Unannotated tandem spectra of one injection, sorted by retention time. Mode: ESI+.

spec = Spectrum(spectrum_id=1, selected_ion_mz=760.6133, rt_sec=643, mz_values=[98.0698,157.1732,184.0734,265.2764,266.9641,327.2286,446.8828,693.5577,757.5629,758.4768], intensity_values=[6.0,5.9,100.0,7.0,7.2,6.8,7.3,5.8,6.8,7.3])

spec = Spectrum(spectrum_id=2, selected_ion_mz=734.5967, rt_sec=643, mz_values=[124.9981,166.0587,184.0733,185.9826,213.1207,294.9330,317.2047,670.6106,671.6160,732.5568], intensity_values=[14.0,13.8,100.0,13.3,14.0,13.3,24.7,18.9,20.0,13.1])

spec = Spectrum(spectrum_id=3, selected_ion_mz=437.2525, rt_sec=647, mz_values=[149.0186,163.0155,229.0325,320.8601,390.9457,415.8282,434.1213,434.1767,434.2140,435.2233], intensity_values=[74.6,88.0,70.1,70.1,100.0,79.1,83.6,92.5,85.0,70.1])

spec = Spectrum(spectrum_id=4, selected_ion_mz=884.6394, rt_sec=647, mz_values=[164.1733,286.9047,407.2159,463.2205,469.2901,469.3236,622.4787,683.5034,819.5100,881.7631], intensity_values=[60.8,82.4,57.9,100.0,79.4,86.3,71.6,53.9,80.4,73.5])

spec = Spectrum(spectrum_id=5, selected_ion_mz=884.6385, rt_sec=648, mz_values=[158.9641,294.9402,441.2988,463.2236,469.3175,634.2084,689.8851,796.4983,819.5076,881.5974], intensity_values=[49.6,61.9,100.0,69.9,60.2,52.2,58.4,51.3,54.9,78.8])

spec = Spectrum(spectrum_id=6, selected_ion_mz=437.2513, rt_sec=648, mz_values=[128.1541,171.0500,222.1275,242.2798,305.1575,363.2164,363.7171,403.4911,419.3084,434.2061], intensity_values=[79.4,72.1,85.3,89.7,72.1,86.8,100.0,73.5,82.3,83.8])

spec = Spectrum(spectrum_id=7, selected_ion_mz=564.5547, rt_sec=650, mz_values=[226.9494,252.2646,262.2511,264.2685,362.9250,528.5158,546.5235,547.5217,548.5336,561.3983], intensity_values=[27.5,15.8,16.5,100.0,20.5,26.2,80.1,26.2,15.8,14.4])

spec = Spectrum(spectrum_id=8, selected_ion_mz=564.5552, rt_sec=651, mz_values=[226.9528,262.2480,264.2682,265.2708,282.2766,362.9231,546.5234,547.5286,561.3261,562.3948], intensity_values=[14.3,19.6,100.0,18.4,18.7,21.8,65.6,29.1,15.7,17.3])

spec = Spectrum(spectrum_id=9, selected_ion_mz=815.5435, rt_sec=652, mz_values=[146.9807,184.0719,226.9495,441.2950,463.2148,467.2504,600.9081,812.6136,813.4880,813.6821], intensity_values=[24.7,100.0,32.8,30.5,31.8,22.8,20.9,24.1,27.7,33.4])

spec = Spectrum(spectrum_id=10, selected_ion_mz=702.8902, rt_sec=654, mz_values=[158.9639,184.0729,187.0124,226.9513,253.1126,362.9263,430.9069,531.4808,566.8896,701.3856], intensity_values=[11.4,100.0,12.2,19.3,12.0,18.2,31.2,11.2,15.2,22.1])

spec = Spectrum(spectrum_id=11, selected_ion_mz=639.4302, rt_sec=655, mz_values=[277.3414,339.2861,367.1914,393.2029,487.8218,569.3088,635.3809,636.3766,636.6502,637.3631], intensity_values=[37.8,100.0,41.4,43.6,38.5,59.3,39.3,37.1,60.7,47.9])

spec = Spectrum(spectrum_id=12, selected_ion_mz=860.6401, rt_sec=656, mz_values=[133.1062,175.9554,217.1094,223.9070,251.0026,438.1530,441.2976,442.2968,523.4755,857.5159], intensity_values=[8.8,9.0,8.9,10.1,9.0,8.5,100.0,28.1,9.4,9.9])

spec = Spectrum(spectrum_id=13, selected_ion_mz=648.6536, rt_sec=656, mz_values=[107.0830,252.2672,253.2693,264.2686,265.2699,282.2830,612.6005,630.6180,631.6182,632.6216], intensity_values=[5.6,12.9,8.0,100.0,17.2,16.5,5.2,97.0,40.6,11.6])

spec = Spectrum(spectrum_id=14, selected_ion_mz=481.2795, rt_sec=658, mz_values=[169.0524,183.0937,236.2391,265.0917,267.1788,399.2741,441.2998,448.8409,479.2434,479.7661], intensity_values=[20.2,20.8,19.4,23.0,20.8,19.8,100.0,20.2,19.8,18.7])

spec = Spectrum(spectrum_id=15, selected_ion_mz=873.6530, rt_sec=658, mz_values=[184.0739,226.9500,315.1550,441.2961,442.3004,455.3123,456.3160,457.2661,457.3357,808.5767], intensity_values=[17.1,62.8,13.1,100.0,30.5,56.2,33.6,13.8,14.0,14.0])

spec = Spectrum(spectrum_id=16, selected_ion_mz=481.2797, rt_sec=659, mz_values=[150.0232,188.1020,219.0100,411.2239,433.3187,441.2950,442.2989,446.7900,464.4406,479.3710], intensity_values=[9.3,11.0,11.2,11.0,16.6,100.0,30.3,9.6,10.2,13.2])

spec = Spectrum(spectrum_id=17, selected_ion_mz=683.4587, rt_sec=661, mz_values=[200.1134,252.1637,253.1440,345.1815,448.7939,460.2925,613.3378,617.5082,619.5243,646.4254], intensity_values=[52.1,43.7,43.7,60.5,45.4,43.7,100.0,79.0,66.4,50.4])

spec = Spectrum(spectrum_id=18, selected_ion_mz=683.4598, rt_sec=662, mz_values=[287.1473,329.2327,347.2177,499.2554,613.3412,614.3354,619.5344,645.9606,662.3856,681.6011], intensity_values=[51.2,47.9,48.8,45.5,100.0,66.9,66.9,46.3,46.3,54.5])

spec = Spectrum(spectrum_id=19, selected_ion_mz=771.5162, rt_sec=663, mz_values=[122.0968,184.0750,339.2835,362.9257,430.9225,433.2319,566.8853,643.5461,767.5337,769.5187], intensity_values=[87.9,100.0,61.2,98.2,52.8,95.8,87.9,52.1,77.0,53.9])

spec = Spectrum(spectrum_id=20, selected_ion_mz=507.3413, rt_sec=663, mz_values=[156.9836,166.0879,167.1022,265.1628,301.1700,437.2399,438.2525,441.3009,489.5409,505.2810], intensity_values=[66.3,73.9,56.5,67.4,63.0,100.0,56.5,88.0,57.6,80.4])

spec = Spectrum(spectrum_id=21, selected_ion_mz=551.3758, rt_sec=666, mz_values=[122.0925,142.0612,169.0807,253.1441,268.2983,298.3509,302.2068,481.2564,482.2685,535.3586], intensity_values=[53.0,36.7,35.5,40.3,60.8,36.7,35.5,100.0,36.7,37.3])

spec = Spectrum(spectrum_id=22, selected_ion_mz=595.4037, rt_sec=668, mz_values=[133.0856,174.0815,226.9495,258.8227,263.7364,329.1931,505.7892,525.2768,592.5788,593.3484], intensity_values=[59.4,46.1,70.3,45.3,46.1,47.7,56.2,100.0,46.1,73.4])

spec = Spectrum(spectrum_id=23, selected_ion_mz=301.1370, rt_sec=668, mz_values=[133.9845,165.0156,185.8878,200.8038,224.9741,243.1196,256.1698,284.1817,299.1058,299.2228], intensity_values=[70.9,62.0,68.4,63.3,60.7,68.4,68.4,69.6,100.0,73.4])

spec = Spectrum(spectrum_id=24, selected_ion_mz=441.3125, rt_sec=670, mz_values=[217.1036,242.7412,365.3882,367.7002,373.2141,374.1910,401.2725,438.2350,438.3071,439.3573], intensity_values=[30.9,34.5,36.3,32.1,40.4,32.1,32.7,100.0,30.9,30.9])

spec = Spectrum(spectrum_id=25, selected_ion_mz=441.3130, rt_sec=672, mz_values=[175.0964,236.9921,275.1118,304.9839,333.2050,351.2091,353.2310,395.1151,399.2551,439.2505], intensity_values=[79.4,75.0,98.5,77.9,75.0,70.6,83.8,69.1,77.9,100.0])

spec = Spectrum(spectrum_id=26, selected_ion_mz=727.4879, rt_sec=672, mz_values=[125.0015,129.9918,184.0732,215.1822,297.2373,320.8688,686.4549,724.4205,725.4406,725.5739], intensity_values=[15.4,13.9,100.0,17.1,13.6,15.8,15.1,13.4,13.1,21.8])

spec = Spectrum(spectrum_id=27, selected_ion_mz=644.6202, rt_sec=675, mz_values=[252.2704,264.2679,282.2802,577.5247,620.9859,628.6042,630.6143,640.4121,641.3224,641.9625], intensity_values=[24.5,84.2,24.9,8.5,8.6,9.0,100.0,13.6,10.9,10.8])

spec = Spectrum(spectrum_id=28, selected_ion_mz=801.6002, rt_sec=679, mz_values=[146.9817,184.0728,339.2867,459.2515,621.4868,670.6196,797.5416,798.5775,799.4857,799.5967], intensity_values=[94.4,92.5,72.5,43.8,49.4,59.4,57.5,50.0,100.0,57.5])

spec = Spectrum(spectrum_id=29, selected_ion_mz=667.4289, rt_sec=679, mz_values=[226.9496,311.2870,501.3105,553.3634,590.4109,597.4095,632.4156,663.4307,664.4225,665.4563], intensity_values=[75.8,100.0,56.9,55.8,59.0,57.9,60.0,62.1,61.1,78.9])

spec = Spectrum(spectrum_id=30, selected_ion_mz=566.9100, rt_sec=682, mz_values=[158.9624,226.9531,252.8687,294.9359,295.9689,362.9244,430.9131,558.1279,565.2879,565.3351], intensity_values=[49.8,100.0,21.8,21.4,19.9,61.2,48.7,19.6,38.4,26.9])

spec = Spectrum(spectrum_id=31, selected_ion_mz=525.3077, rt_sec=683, mz_values=[198.1005,261.1318,266.2796,298.3522,320.8643,457.3269,506.6163,522.5929,523.2629,523.5248], intensity_values=[62.0,86.9,100.0,75.0,75.0,67.4,69.5,86.9,88.0,60.9])

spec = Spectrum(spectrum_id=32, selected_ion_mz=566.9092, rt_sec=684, mz_values=[137.1368,158.9621,177.1129,226.9508,294.9402,335.2554,362.9313,430.9125,563.5173,565.3255], intensity_values=[31.8,87.9,30.8,82.3,54.1,29.8,100.0,59.6,28.8,37.4])

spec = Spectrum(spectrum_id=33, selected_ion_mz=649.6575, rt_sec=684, mz_values=[252.2693,264.2672,264.3081,265.2707,282.2767,630.6173,631.6187,632.6158,646.5927,647.3773], intensity_values=[14.4,100.0,13.5,30.9,14.3,57.2,47.4,14.1,10.6,10.5])

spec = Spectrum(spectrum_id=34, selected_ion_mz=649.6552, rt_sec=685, mz_values=[252.2674,253.2733,264.2671,265.2670,282.2795,283.2797,630.6167,631.6188,646.3786,646.6091], intensity_values=[16.7,10.6,100.0,36.4,24.5,9.3,72.6,14.6,10.5,10.0])

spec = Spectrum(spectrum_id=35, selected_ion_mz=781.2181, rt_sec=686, mz_values=[133.0878,146.9851,184.0749,226.9482,287.0257,357.0717,598.5157,642.6372,643.5323,644.5905], intensity_values=[28.9,29.4,100.0,37.7,30.9,45.1,32.8,30.9,49.5,45.1])

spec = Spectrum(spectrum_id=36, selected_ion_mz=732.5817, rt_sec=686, mz_values=[184.0729,185.0789,186.0801,435.0930,453.2174,515.9011,728.4578,729.4653,729.5106,729.5991], intensity_values=[100.0,16.7,8.3,12.3,8.9,8.7,17.6,14.3,8.6,11.5])

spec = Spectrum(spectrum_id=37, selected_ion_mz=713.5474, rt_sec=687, mz_values=[304.9902,579.9287,590.9229,643.5327,644.5358,644.5977,645.5458,646.5403,677.8815,711.4321], intensity_values=[29.7,32.8,34.3,46.6,100.0,42.5,75.4,43.6,32.3,89.8])

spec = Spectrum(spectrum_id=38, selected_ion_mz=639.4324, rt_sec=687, mz_values=[122.0964,134.9997,362.9205,363.9385,569.3134,635.5264,636.4335,637.3236,637.3824,637.5716], intensity_values=[59.6,89.4,80.7,80.7,100.0,84.2,78.0,63.1,63.1,69.3])

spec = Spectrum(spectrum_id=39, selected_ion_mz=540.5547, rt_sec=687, mz_values=[197.1332,256.2594,257.2677,265.9605,266.2850,267.2859,284.2932,441.2944,522.5233,523.5268], intensity_values=[11.1,30.8,15.0,18.3,26.5,14.6,15.4,11.7,100.0,50.1])

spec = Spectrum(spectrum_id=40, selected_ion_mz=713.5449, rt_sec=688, mz_values=[319.0464,467.2120,643.5248,644.5244,644.5904,645.5334,694.9260,709.3967,710.5364,711.4271], intensity_values=[26.5,26.5,100.0,66.1,48.8,30.2,26.9,26.5,37.2,75.6])

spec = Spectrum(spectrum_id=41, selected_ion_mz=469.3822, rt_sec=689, mz_values=[129.9894,192.1374,213.0715,226.9524,265.9634,266.9717,317.3643,425.8272,467.3154,467.3670], intensity_values=[91.6,54.2,55.1,99.0,71.0,50.4,62.6,51.4,62.6,100.0])

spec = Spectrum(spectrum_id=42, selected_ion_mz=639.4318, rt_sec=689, mz_values=[267.2926,272.1544,329.8757,337.2743,505.2525,515.0031,560.8722,570.3103,637.4451,637.5294], intensity_values=[58.3,50.4,61.7,100.0,54.8,51.3,48.7,80.0,75.6,60.9])

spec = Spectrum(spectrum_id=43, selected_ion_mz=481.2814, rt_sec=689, mz_values=[127.0395,151.0535,291.2378,293.1797,441.2939,442.3022,446.2861,450.3553,479.2663,479.3653], intensity_values=[35.8,41.4,34.0,35.2,100.0,95.1,36.4,32.7,48.8,37.7])

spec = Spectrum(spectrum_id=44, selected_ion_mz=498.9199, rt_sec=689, mz_values=[140.9538,149.0649,158.9634,226.9490,228.9571,294.9348,362.9257,382.8613,455.3041,496.2749], intensity_values=[9.3,10.2,34.2,100.0,9.7,18.7,25.9,9.5,13.0,10.4])

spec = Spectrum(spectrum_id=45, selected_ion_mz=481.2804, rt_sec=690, mz_values=[165.0950,226.9571,273.1303,333.2232,353.1675,359.1070,412.7513,441.2925,446.2824,479.2606], intensity_values=[59.0,48.4,56.5,40.1,44.3,42.6,48.4,100.0,43.4,45.1])

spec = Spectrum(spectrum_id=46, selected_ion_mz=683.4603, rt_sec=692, mz_values=[158.9641,227.1996,249.1245,265.1566,265.9680,291.1528,354.3419,355.0651,613.3401,616.1910], intensity_values=[71.6,75.7,75.7,82.4,73.0,83.7,82.4,87.8,100.0,77.0])

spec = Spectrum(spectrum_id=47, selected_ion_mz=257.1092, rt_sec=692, mz_values=[100.0857,129.1153,129.9894,133.0833,165.0744,167.0832,172.1080,187.1130,239.1487,240.1384], intensity_values=[49.0,64.0,53.0,54.0,45.0,52.0,59.0,48.0,100.0,62.0])

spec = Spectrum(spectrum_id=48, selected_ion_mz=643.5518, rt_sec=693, mz_values=[239.9563,282.2763,399.3928,430.9143,639.4053,640.4093,640.9454,641.3503,641.4035,641.5233], intensity_values=[20.1,17.6,18.2,18.8,52.6,100.0,21.3,26.1,49.9,21.6])

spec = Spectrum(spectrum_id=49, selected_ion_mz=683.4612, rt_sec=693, mz_values=[237.2183,390.1748,423.1664,613.3414,617.4402,617.5016,654.4368,680.4794,681.3655,681.4886], intensity_values=[50.9,50.9,52.8,100.0,60.2,78.7,52.8,52.8,61.1,88.9])

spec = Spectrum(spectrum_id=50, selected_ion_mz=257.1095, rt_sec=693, mz_values=[113.1104,145.1030,167.0868,168.0899,188.8640,207.0364,212.0820,240.1567,241.1381,255.1833], intensity_values=[93.0,87.7,66.7,89.5,75.4,68.4,93.0,100.0,66.7,79.0])

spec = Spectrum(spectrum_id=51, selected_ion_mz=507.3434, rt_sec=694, mz_values=[216.1199,311.2099,321.3106,341.1685,437.2001,437.2376,470.7796,505.1855,505.2997,505.3490], intensity_values=[55.3,53.3,60.0,50.5,55.3,100.0,54.3,57.2,78.1,84.8])

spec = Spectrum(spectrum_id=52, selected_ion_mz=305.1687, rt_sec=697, mz_values=[109.8714,223.9874,231.0784,260.2521,275.0394,285.2963,292.8526,302.1274,303.1059,303.1428], intensity_values=[28.9,34.8,24.6,28.3,40.1,29.4,31.0,24.6,100.0,36.9])

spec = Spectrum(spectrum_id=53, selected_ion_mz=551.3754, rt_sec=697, mz_values=[298.3407,303.1431,380.8086,469.2026,473.6934,481.2557,486.8513,508.3741,542.3415,548.4045], intensity_values=[57.8,58.5,41.5,58.5,44.5,100.0,40.8,41.5,43.0,62.2])

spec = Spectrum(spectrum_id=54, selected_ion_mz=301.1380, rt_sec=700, mz_values=[134.9998,184.0507,223.1277,232.9939,236.1139,283.1801,299.1884], intensity_values=[55.1,61.8,47.2,51.7,59.6,41.6,100.0])

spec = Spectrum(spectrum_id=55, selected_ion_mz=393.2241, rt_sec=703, mz_values=[149.0224,187.0125,200.1194,224.0590,258.0872,265.9673,304.9560,336.8718,380.9990,391.1985], intensity_values=[59.3,55.8,58.1,57.0,55.8,60.5,62.8,67.5,100.0,95.3])

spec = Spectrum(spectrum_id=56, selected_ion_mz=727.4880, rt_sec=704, mz_values=[184.0736,359.1178,392.1228,446.8871,513.3427,523.1661,657.3676,686.2733,721.4547,725.4892], intensity_values=[79.2,83.3,94.5,79.2,79.2,84.7,91.7,91.7,84.7,100.0])

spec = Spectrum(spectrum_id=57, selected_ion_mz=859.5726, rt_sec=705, mz_values=[107.9695,136.1602,158.9616,158.9817,273.1825,362.9365,385.0481,441.2939,702.8361,793.5062], intensity_values=[52.9,69.2,58.6,52.9,65.4,78.8,54.8,100.0,61.6,61.6])

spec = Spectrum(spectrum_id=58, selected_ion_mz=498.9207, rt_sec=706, mz_values=[156.0379,160.9695,161.0124,194.9242,226.9495,227.9549,362.9270,429.1751,497.2476,497.2954], intensity_values=[10.3,10.3,10.1,12.8,100.0,15.5,39.2,19.0,25.1,17.7])

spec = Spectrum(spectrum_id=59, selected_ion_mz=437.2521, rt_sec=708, mz_values=[129.9873,197.9766,239.1533,305.2204,318.9794,329.1466,422.9425,434.2622,435.2325,435.3204], intensity_values=[85.5,100.0,92.7,84.0,76.8,85.5,87.0,81.1,100.0,81.1])

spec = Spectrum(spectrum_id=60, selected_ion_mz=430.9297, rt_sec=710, mz_values=[147.9571,149.0918,158.9637,226.9520,228.9569,294.9388,415.2521,429.1675,429.3171,429.3689], intensity_values=[5.6,6.9,19.5,100.0,9.3,8.1,7.6,5.4,24.2,13.5])

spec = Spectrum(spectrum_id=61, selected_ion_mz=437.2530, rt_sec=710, mz_values=[115.9338,142.1588,184.8885,242.9402,262.9943,299.1133,359.2128,363.1601,434.7375,435.2520], intensity_values=[79.1,80.6,100.0,80.6,82.3,83.9,79.1,100.0,79.1,100.0])

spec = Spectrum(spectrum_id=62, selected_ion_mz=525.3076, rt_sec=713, mz_values=[177.1082,197.9695,262.2849,271.0891,367.3194,437.2339,455.2963,490.9077,491.4456,522.6075], intensity_values=[77.2,74.3,74.3,100.0,85.7,84.3,82.9,78.6,87.2,90.0])

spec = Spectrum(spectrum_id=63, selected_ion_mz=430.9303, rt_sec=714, mz_values=[158.9654,226.9520,282.9561,311.2972,362.9306,389.1156,415.2600,429.1775,429.2874,429.3142], intensity_values=[21.6,100.0,8.7,13.5,18.2,9.6,17.7,9.9,15.4,10.0])

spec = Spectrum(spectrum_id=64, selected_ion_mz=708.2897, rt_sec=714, mz_values=[223.0509,433.1177,611.1752,651.2085,652.2158,653.2061,667.2377,668.2432,669.2339,670.2341], intensity_values=[12.9,10.0,11.2,35.9,14.0,13.1,100.0,40.5,60.5,16.0])

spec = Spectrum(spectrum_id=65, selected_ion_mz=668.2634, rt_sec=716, mz_values=[200.9619,226.9531,265.9577,430.9165,532.4755,533.4709,603.5322,665.4240,665.4606,666.4474], intensity_values=[39.3,54.3,39.9,40.5,100.0,59.0,59.5,45.7,40.5,36.4])

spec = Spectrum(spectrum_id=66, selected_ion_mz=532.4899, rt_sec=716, mz_values=[165.0158,217.0511,226.9505,239.1563,245.0594,529.1083,529.3188,529.8211,530.3193,530.4062], intensity_values=[47.9,39.7,77.7,40.5,52.0,44.6,45.4,95.8,100.0,52.9])

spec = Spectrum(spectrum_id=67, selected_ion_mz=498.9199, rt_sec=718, mz_values=[158.9628,226.9525,227.9517,257.0971,362.9236,430.9134,463.2820,492.4797,497.2418,497.2767], intensity_values=[18.8,100.0,13.4,9.3,19.2,7.9,7.5,7.7,9.4,7.7])

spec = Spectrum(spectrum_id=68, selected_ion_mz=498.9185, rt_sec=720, mz_values=[133.0923,158.9650,226.9503,243.1224,315.1738,359.2192,362.9282,468.2958,496.3299,496.4066], intensity_values=[11.7,30.8,100.0,8.3,9.0,9.2,10.5,8.3,8.0,12.0])

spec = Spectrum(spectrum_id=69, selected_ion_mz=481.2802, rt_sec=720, mz_values=[232.1348,236.9885,342.0579,364.8214,400.1764,411.2326,438.3448,441.2980,479.2348,479.2688], intensity_values=[61.7,63.8,60.6,63.8,59.6,56.3,88.3,64.9,100.0,74.4])

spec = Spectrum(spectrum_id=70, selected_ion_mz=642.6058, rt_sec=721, mz_values=[226.9500,304.9659,346.2653,447.5135,578.5258,639.4081,639.4978,639.5795,640.4114,640.4990], intensity_values=[10.8,15.7,10.8,12.4,12.5,100.0,25.8,10.8,98.8,12.2])

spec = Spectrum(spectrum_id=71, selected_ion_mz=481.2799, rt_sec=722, mz_values=[218.9246,226.9535,234.8617,345.1112,380.1057,435.2050,438.3436,438.3766,441.2998,478.7767], intensity_values=[41.1,39.9,43.0,37.4,45.6,38.6,100.0,41.1,72.2,35.5])

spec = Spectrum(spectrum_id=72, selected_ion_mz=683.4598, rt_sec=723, mz_values=[283.9335,291.2342,507.3024,527.4248,613.3333,614.3549,679.4473,681.4128,681.4966,681.5810], intensity_values=[49.5,54.9,58.4,55.7,57.5,89.4,69.0,100.0,50.4,56.6])

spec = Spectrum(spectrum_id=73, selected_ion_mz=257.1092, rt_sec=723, mz_values=[146.0969,165.9292,186.0939,187.0549,195.0298,228.1211,237.1725,240.1569,240.2802,254.1612], intensity_values=[88.4,76.8,75.4,76.8,73.9,75.4,79.7,78.3,100.0,89.9])

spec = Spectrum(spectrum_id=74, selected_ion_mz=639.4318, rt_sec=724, mz_values=[221.1207,287.1680,349.1969,362.9237,397.2694,422.7091,569.3130,635.4544,637.3700,637.4940], intensity_values=[52.8,70.3,54.6,82.4,61.1,65.7,85.2,54.6,65.7,100.0])

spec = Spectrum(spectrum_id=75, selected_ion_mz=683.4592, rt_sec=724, mz_values=[298.3325,322.6924,379.1492,548.3492,611.3419,613.3312,616.5670,617.4270,617.5088,681.4120], intensity_values=[45.5,46.3,47.2,45.5,45.5,61.8,56.9,45.5,100.0,62.6])

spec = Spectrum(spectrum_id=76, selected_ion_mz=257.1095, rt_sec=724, mz_values=[124.0282,171.0710,173.8665,182.7844,189.0805,209.1203,213.1675,231.0545,239.1489,255.1621], intensity_values=[80.7,88.8,100.0,100.0,80.7,85.5,87.1,83.9,100.0,82.2])

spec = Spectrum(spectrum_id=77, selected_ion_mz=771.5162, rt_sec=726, mz_values=[158.9629,226.9545,339.2818,362.9309,430.9185,468.9865,498.9070,566.8899,634.8691,769.4724], intensity_values=[24.3,100.0,20.7,27.0,36.2,20.4,41.1,33.2,54.6,21.7])

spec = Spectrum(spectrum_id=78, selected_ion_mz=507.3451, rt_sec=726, mz_values=[226.9543,236.2426,237.9796,305.9717,311.1684,381.3026,383.2553,437.2292,463.3423,505.4099], intensity_values=[34.0,33.3,39.0,33.3,33.3,39.6,34.0,100.0,34.0,33.3])

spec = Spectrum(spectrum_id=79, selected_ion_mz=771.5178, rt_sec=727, mz_values=[184.0751,226.9496,339.2838,352.0994,430.9182,498.8967,566.8925,667.5280,668.5306,769.5962], intensity_values=[20.8,100.0,17.9,16.2,44.4,25.1,23.4,28.8,18.1,16.7])

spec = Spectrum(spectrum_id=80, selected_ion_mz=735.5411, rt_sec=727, mz_values=[158.9616,184.0731,226.9531,667.5290,668.5333,669.5273,669.5652,670.6069,732.3879,732.5506], intensity_values=[11.6,41.2,16.9,100.0,19.2,20.2,13.3,24.1,11.6,19.2])

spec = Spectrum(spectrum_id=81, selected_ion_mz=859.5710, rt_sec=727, mz_values=[211.0092,213.0167,216.9178,226.9579,369.1904,634.8860,799.5177,855.6956,857.5015,857.6420], intensity_values=[48.6,57.9,100.0,100.0,53.3,49.5,63.6,57.9,54.2,56.1])

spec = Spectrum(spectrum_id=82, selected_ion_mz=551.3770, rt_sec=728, mz_values=[199.0991,224.1156,345.9181,392.1547,453.3242,481.2564,482.2593,490.4006,548.3517,549.3127], intensity_values=[31.0,34.5,33.3,32.2,33.3,100.0,70.2,31.0,36.3,33.3])

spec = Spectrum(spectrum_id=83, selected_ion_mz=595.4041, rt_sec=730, mz_values=[173.0777,189.0804,222.1186,226.9479,341.3597,473.3213,524.3548,525.2953,592.3859,593.3594], intensity_values=[84.6,59.3,68.2,61.5,68.2,60.5,69.3,73.7,72.5,100.0])

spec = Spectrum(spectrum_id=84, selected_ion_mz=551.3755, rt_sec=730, mz_values=[156.0728,215.0829,265.9714,281.9426,345.2005,405.4035,481.2680,482.2602,485.7854,548.3615], intensity_values=[100.0,52.5,61.6,60.6,49.5,48.5,73.8,74.7,50.5,80.8])

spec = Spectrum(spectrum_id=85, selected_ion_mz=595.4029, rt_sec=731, mz_values=[184.0940,185.8880,259.1176,304.1507,329.0888,369.3200,458.9373,469.2403,507.4825,525.2870], intensity_values=[40.9,40.1,43.8,39.4,40.1,45.3,40.9,79.5,40.1,100.0])

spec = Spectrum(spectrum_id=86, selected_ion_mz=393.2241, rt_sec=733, mz_values=[147.9617,157.8199,167.0381,238.0036,295.0766,325.0694,327.1279,353.2156,391.1887,391.2822], intensity_values=[47.7,52.3,51.4,52.3,56.0,47.7,56.9,51.4,100.0,78.0])

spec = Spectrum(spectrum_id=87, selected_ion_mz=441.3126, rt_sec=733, mz_values=[155.1718,156.0703,189.0174,273.0576,333.0702,353.2231,426.3568,435.2138,438.2473,439.2948], intensity_values=[38.4,32.2,41.1,56.2,39.0,32.9,37.7,38.4,100.0,32.9])

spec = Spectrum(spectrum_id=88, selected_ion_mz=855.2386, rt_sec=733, mz_values=[109.1011,184.0721,191.0661,226.9628,284.9982,431.0902,447.1217,521.1386,583.8261,853.5947], intensity_values=[77.3,100.0,57.5,63.2,89.6,56.6,74.5,60.3,65.1,100.0])

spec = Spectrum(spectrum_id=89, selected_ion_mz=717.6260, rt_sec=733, mz_values=[156.1473,226.9493,381.3134,411.3512,439.3844,490.3958,586.5067,714.4448,715.4345,715.6089], intensity_values=[68.0,100.0,60.6,64.9,86.2,59.6,97.9,86.2,60.6,66.0])

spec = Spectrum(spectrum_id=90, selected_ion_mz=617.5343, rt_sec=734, mz_values=[123.1124,313.2872,363.2955,428.2399,443.1851,481.9992,561.3758,602.5917,614.4841,615.4675], intensity_values=[59.5,63.1,61.9,64.3,54.8,60.7,56.0,72.6,100.0,59.5])

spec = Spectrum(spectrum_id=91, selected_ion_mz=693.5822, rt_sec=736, mz_values=[109.0992,147.1183,161.1329,163.1502,203.1816,226.9509,257.0717,325.2143,369.3386,407.2681], intensity_values=[44.5,43.8,74.2,45.3,47.7,46.1,44.5,100.0,45.3,50.0])

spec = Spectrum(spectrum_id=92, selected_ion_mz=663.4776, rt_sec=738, mz_values=[383.1451,439.1990,440.2021,495.2653,496.2722,497.2655,551.3300,607.3978,608.3980,660.5539], intensity_values=[19.7,59.8,19.6,100.0,14.1,17.0,19.0,18.7,17.6,14.8])

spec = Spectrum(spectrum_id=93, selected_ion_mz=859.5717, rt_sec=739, mz_values=[121.1031,201.1788,226.9503,321.2391,492.4553,566.5069,618.5340,855.2047,857.5521,857.6475], intensity_values=[56.6,64.6,89.9,59.6,60.6,58.6,63.6,92.9,57.6,100.0])

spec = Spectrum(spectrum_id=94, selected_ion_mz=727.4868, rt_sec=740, mz_values=[685.4343,686.4372,687.4418,689.4534,704.4510], intensity_values=[100.0,55.3,10.4,2.0,2.3])

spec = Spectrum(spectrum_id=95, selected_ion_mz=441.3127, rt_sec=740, mz_values=[209.1373,229.0776,265.9605,268.1746,379.3152,394.3675,401.2858,433.8120,438.2377,439.2928], intensity_values=[23.7,26.5,22.8,22.8,23.7,26.0,25.1,23.7,100.0,28.3])

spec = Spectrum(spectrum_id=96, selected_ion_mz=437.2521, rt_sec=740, mz_values=[189.0157,281.0811,300.9861,355.3162,371.1557,417.0948,417.1680,433.1244,434.7572,435.2194], intensity_values=[63.0,56.8,59.3,75.3,67.9,61.7,58.0,65.4,69.1,100.0])

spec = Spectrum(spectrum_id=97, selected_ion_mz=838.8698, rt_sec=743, mz_values=[112.0487,158.9628,173.0785,174.0797,226.9519,430.9141,566.8901,634.8810,702.8560,772.4986], intensity_values=[9.5,11.1,100.0,19.0,62.3,27.9,20.5,12.5,25.9,10.3])

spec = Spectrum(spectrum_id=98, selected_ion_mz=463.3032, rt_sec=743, mz_values=[112.8504,125.0560,244.1319,257.1100,339.1906,377.1950,393.2066,460.2375,460.7925,463.2972], intensity_values=[10.7,12.1,11.1,11.1,11.9,14.4,19.2,10.9,11.3,100.0])

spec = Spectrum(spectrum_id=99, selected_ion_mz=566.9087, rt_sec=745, mz_values=[158.9633,189.0860,226.9494,254.1902,294.9398,295.9491,362.9289,430.9161,498.8962,565.3410], intensity_values=[84.8,20.0,80.0,21.9,68.5,21.5,100.0,71.1,25.9,50.7])

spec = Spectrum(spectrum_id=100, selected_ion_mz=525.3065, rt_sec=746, mz_values=[160.0674,235.0880,263.1200,314.8851,428.3026,446.1311,522.5872,523.2320,523.2609,523.3034], intensity_values=[64.9,73.6,68.2,65.9,83.5,69.2,91.2,100.0,68.2,78.0])

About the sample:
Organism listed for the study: Homo sapiens
Acquired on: maXis
Preparation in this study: Samples extracted with ethyl acetate or methanol; analysed by LC-MS/MS on a maXis qTOF instrument.
Study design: Tandem MS dataset of lung samples from cystic fibrosis patients, extracted with ethyl acetate or methanol. The design compares the two extraction solvents across samples.
Sample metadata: clinical group: cystic fibrosis; extract: methanol
Title: Lung cysticFibrosis tandemMS
Repository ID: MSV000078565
